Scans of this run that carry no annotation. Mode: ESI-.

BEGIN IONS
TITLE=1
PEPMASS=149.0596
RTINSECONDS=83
92.0308 100
48.9943 50
59.0153 50
63.9941 50
93.0351 50
121.0238 50
END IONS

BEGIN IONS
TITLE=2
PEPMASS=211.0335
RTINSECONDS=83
129.0565 100
123.0339 25
153.0265 25
181.0280 25
END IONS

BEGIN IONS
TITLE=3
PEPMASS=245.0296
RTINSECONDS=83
111.0217 100
59.0121 25
92.9254 25
129.0517 25
END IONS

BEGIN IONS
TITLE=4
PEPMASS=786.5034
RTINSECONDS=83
327.2357 100
375.0316 50
685.5225 50
698.5078 50
698.5412 50
699.5554 50
751.0201 50
751.0624 50
758.5052 50
END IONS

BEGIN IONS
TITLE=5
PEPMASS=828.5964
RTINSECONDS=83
129.0549 100
129.0613 67
786.5021 67
61.9912 33
111.0172 33
353.0474 33
778.5896 33
786.5297 33
END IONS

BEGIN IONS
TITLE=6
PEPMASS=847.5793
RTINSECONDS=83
61.9879 100
115.0431 50
129.0597 50
730.0928 50
754.5592 50
773.5751 50
773.6025 50
786.4982 50
267.0867 25
353.0395 25
754.5322 25
828.5851 25
END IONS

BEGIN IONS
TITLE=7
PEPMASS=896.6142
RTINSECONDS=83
111.0217 100
773.5556 19
847.5856 19
896.6162 19
115.0401 9
129.0453 9
766.5292 9
822.5855 9
847.4916 9
847.5406 9
847.6716 9
END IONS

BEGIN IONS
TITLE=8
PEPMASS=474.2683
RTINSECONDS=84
281.2499 100
354.0459 74
353.0419 40
355.0407 25
192.0034 8
116.9316 6
129.0532 6
281.1038 6
61.9890 4
78.9184 4
96.9600 4
111.0231 4
115.0475 4
146.9691 4
288.9081 4
352.0367 4
356.0608 4
375.0232 4
376.0253 4
392.0088 4
417.2348 4
417.2520 4
114.0399 2
135.9773 2
169.0464 2
177.0851 2
189.0070 2
373.0014 2
373.0177 2
386.1192 2
391.0079 2
392.0255 2
393.0054 2
395.0527 2
414.1293 2
415.9958 2
END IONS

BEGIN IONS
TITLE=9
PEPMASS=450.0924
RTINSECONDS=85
287.1364 100
391.0053 57
61.9912 44
169.0994 34
375.0370 25
129.0565 22
243.0037 20
376.0200 20
199.0094 16
259.0328 16
114.0385 12
117.9580 12
255.1150 12
352.0448 12
393.0000 12
92.9308 8
109.0774 8
146.9589 8
149.0598 8
158.0258 8
206.0823 8
250.0569 8
299.0020 8
354.0487 8
391.9923 8
78.9159 4
111.0172 4
132.0103 4
224.9863 4
250.0436 4
257.2358 4
282.2453 4
338.9730 4
340.0786 4
353.0262 4
368.9933 4
END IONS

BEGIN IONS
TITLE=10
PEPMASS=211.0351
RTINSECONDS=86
108.0437 100
129.0532 75
153.0316 75
59.0131 25
65.9968 25
78.9558 25
107.0368 25
136.0428 25
164.0308 25
END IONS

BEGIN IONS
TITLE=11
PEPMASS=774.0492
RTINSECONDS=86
774.0435 100
281.2474 59
327.2201 44
700.5139 30
253.2174 15
390.9995 15
492.8912 15
700.5437 15
756.4974 15
756.5515 15
END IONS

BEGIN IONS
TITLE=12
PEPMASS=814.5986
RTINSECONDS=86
740.5322 100
774.5322 100
115.0354 67
740.4939 67
111.0171 33
129.0548 33
277.2206 33
281.2404 33
353.0339 33
375.0231 33
688.5272 33
730.0655 33
752.0594 33
764.5108 33
773.4846 33
774.3445 33
END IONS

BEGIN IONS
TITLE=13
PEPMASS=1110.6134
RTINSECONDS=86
353.0365 100
115.0415 25
353.0629 25
740.4786 25
END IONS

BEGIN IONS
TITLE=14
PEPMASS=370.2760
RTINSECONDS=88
59.0195 100
59.0109 50
79.9565 50
115.0429 50
129.0531 50
129.0595 50
156.9922 50
198.0608 50
290.0936 50
END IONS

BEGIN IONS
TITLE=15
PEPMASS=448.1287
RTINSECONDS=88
355.0483 100
375.0392 80
115.0429 60
61.9867 40
134.0522 40
255.2314 40
288.1440 40
355.0245 40
390.9881 40
80.9118 20
129.0563 20
149.0288 20
157.0732 20
163.0280 20
170.0910 20
192.0071 20
286.0940 20
338.9855 20
344.9776 20
353.0416 20
353.0574 20
354.0403 20
355.0695 20
356.0472 20
375.0093 20
391.0075 20
448.1326 20
END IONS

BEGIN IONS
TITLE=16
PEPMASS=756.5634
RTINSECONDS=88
281.2590 100
391.0020 100
281.2402 75
756.5665 75
255.2314 25
267.2287 25
353.0257 25
375.0419 25
696.5101 25
END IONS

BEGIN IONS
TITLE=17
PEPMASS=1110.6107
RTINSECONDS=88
353.0416 100
1110.6113 73
859.5263 43
859.5510 32
756.5742 11
785.5712 11
859.4893 11
860.5235 11
860.5895 11
860.6307 11
END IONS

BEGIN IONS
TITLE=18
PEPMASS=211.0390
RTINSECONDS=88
129.0515 100
45.9946 67
108.0465 67
123.0274 67
153.0332 67
53.0043 33
59.0109 33
61.9812 33
65.9934 33
78.9570 33
79.9590 33
95.0407 33
96.9557 33
96.9668 33
107.0120 33
115.0293 33
121.0143 33
122.0522 33
135.0138 33
138.0561 33
152.0354 33
164.0325 33
END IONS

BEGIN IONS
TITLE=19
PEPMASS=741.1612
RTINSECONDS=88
375.0229 100
353.0522 27
741.1589 27
734.5215 20
734.4949 14
279.2220 7
281.2331 7
305.2467 7
376.0276 7
657.4534 7
698.5773 7
716.4950 7
734.5444 7
735.4777 7
END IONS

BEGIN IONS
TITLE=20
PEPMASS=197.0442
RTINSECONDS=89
61.9923 100
115.0445 100
45.9937 50
59.0142 50
71.0511 50
79.9578 50
109.0289 50
180.0159 50
END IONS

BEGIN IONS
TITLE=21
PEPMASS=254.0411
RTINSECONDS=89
61.9856 100
79.9566 100
115.0369 100
END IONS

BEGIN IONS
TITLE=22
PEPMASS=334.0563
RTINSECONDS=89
74.0079 100
115.0339 67
115.0415 33
129.0564 33
166.1087 33
172.0539 33
192.0462 33
END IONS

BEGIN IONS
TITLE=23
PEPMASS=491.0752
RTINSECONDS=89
375.0286 100
353.0471 39
376.0306 6
239.2398 3
59.0174 2
61.9879 2
110.9860 2
129.0548 2
146.9690 2
78.9583 1
167.0064 1
271.0809 1
352.0340 1
354.0432 1
354.0643 1
373.8295 1
373.8513 1
391.0134 1
407.2467 1
END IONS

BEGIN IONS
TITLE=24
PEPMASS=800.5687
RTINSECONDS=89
353.0366 100
375.0232 100
726.5541 75
726.5162 50
800.5769 50
281.2451 25
327.2328 25
354.0485 25
375.0558 25
750.5151 25
END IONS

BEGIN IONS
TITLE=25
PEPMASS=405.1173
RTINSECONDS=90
115.0430 100
59.0120 40
122.0647 40
139.0420 40
343.0336 40
80.9636 20
107.0339 20
108.0422 20
129.0532 20
138.0546 20
253.0654 20
264.0204 20
349.0113 20
390.1858 20
END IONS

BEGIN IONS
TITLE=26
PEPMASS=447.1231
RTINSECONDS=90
129.0564 100
80.9118 49
353.0418 49
447.1192 49
130.0560 33
156.0289 33
169.0993 33
174.0558 33
281.0519 33
287.1362 33
391.0190 33
115.0354 16
134.0442 16
149.0546 16
157.0750 16
211.1192 16
225.0178 16
255.2271 16
375.0313 16
388.0405 16
390.9911 16
END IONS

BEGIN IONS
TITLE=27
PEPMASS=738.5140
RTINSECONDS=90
738.5223 100
303.2323 32
688.5457 19
255.2361 13
281.2404 13
281.2592 13
460.0046 13
688.5679 13
255.2204 6
303.2494 6
375.0367 6
452.2621 6
664.4766 6
687.5285 6
687.5579 6
688.4536 6
END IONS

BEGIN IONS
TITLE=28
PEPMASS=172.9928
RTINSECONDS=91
79.9603 100
108.0232 24
172.9914 18
136.9358 15
109.0318 11
154.9513 11
57.0383 7
61.9878 7
93.0337 7
96.9599 7
116.0534 7
143.0569 7
42.0009 4
57.9578 4
76.9695 4
98.9500 4
115.0384 4
127.1146 4
END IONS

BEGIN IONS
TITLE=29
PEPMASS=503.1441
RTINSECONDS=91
287.1408 100
115.0429 75
296.0521 75
375.0311 75
149.0631 50
169.0919 50
129.0547 25
171.0049 25
174.0520 25
250.0522 25
272.1066 25
311.0853 25
312.0799 25
353.0364 25
END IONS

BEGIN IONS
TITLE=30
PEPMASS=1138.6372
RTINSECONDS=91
1138.6439 100
353.0417 40
146.9656 10
287.1384 10
624.2437 10
END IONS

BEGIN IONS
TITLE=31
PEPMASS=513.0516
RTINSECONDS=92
375.0285 100
353.0470 5
192.0539 4
376.0251 4
169.1029 2
181.1601 2
373.8539 2
61.9867 1
80.9649 1
115.0369 1
129.0500 1
136.8750 1
215.1706 1
225.1442 1
267.0864 1
287.1242 1
354.0325 1
354.0563 1
365.1030 1
373.8267 1
373.8756 1
391.0049 1
END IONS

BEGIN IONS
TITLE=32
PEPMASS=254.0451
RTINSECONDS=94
115.0400 100
41.9991 50
61.9901 50
236.0708 50
236.0880 50
79.9579 25
96.9572 25
116.0399 25
183.9987 25
208.0699 25
END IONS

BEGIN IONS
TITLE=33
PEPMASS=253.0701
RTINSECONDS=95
115.0400 100
71.0546 8
96.9544 8
137.0164 8
137.0329 8
157.1173 8
171.1410 8
59.0131 4
61.9868 4
71.0144 4
79.9516 4
80.9662 4
157.1243 4
171.0968 4
191.0855 4
209.1495 4
END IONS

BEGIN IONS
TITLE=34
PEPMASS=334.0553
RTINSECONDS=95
74.0091 100
115.0385 50
75.0073 30
166.1015 30
193.0582 30
134.0539 20
196.0116 20
61.9879 10
71.9934 10
80.9674 10
116.0398 10
134.0425 10
192.0384 10
END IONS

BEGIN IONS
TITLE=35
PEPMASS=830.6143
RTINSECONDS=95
756.5554 100
129.0580 26
756.6133 26
281.2474 18
748.5108 18
770.5526 18
773.0587 18
830.6161 18
61.9845 9
115.0324 9
267.2266 9
327.2303 9
687.5174 9
709.7937 9
744.5449 9
747.5078 9
748.4724 9
757.5219 9
757.5413 9
780.5623 9
END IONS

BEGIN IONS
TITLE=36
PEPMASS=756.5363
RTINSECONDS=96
756.5440 100
122.0631 42
281.2522 37
107.0412 30
108.0466 30
121.0562 30
150.0547 22
267.2312 15
295.2670 15
92.0524 7
120.0426 7
138.0563 7
166.0472 7
253.2086 7
375.0178 7
390.9885 7
492.3082 7
674.4675 7
699.4881 7
END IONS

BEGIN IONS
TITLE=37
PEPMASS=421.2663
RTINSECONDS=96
421.2627 100
61.9901 79
115.0415 79
167.0155 60
253.2488 60
283.2683 60
59.0142 40
80.9649 40
129.0516 40
253.2175 40
375.0205 40
375.0423 40
97.0319 21
110.9831 21
144.0807 21
152.0719 21
195.1686 21
256.2293 21
307.2708 21
339.1980 21
351.2594 21
389.2483 21
403.0891 21
END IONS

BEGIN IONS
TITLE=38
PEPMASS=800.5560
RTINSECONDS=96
726.5391 100
327.2304 39
327.2431 26
726.4975 26
750.5191 26
253.2153 13
283.2375 13
303.2201 13
355.2473 13
421.2714 13
432.9859 13
490.3273 13
727.5204 13
742.5068 13
744.5528 13
750.5461 13
END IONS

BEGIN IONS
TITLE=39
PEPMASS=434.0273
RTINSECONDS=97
375.0290 100
376.0283 78
134.0492 34
192.0483 10
129.0549 10
61.9912 8
115.0386 8
167.0156 8
181.1566 8
296.0839 8
377.0262 8
74.0056 4
78.9671 4
154.9550 4
266.2675 4
272.0676 4
353.0580 4
377.0126 4
59.0067 2
78.9147 2
78.9559 2
79.9579 2
107.0296 2
110.9861 2
117.9061 2
130.0609 2
135.0434 2
137.0314 2
146.9658 2
154.9410 2
156.0309 2
181.1642 2
224.1651 2
282.1109 2
310.0012 2
332.1368 2
END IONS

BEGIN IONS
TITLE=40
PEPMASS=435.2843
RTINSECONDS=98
375.0262 100
390.9999 8
167.0083 8
376.0419 8
78.9597 6
376.0174 6
192.0464 5
267.2590 5
377.0071 5
377.0453 5
110.9832 3
116.9301 3
129.0549 3
134.0475 3
271.0766 3
392.0063 3
61.9802 2
61.9901 2
78.9147 2
115.0340 2
192.0328 2
241.0692 2
253.2177 2
351.0385 2
352.0344 2
353.0422 2
END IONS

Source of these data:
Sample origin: Homo sapiens
Instrument: ABI Sciex 6600 TripleTOF
Study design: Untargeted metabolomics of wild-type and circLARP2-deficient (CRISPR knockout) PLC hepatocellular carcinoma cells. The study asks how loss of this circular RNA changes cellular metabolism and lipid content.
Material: Cultured cells
Strain: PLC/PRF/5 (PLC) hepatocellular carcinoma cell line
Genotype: circLARP2 knockout
Sample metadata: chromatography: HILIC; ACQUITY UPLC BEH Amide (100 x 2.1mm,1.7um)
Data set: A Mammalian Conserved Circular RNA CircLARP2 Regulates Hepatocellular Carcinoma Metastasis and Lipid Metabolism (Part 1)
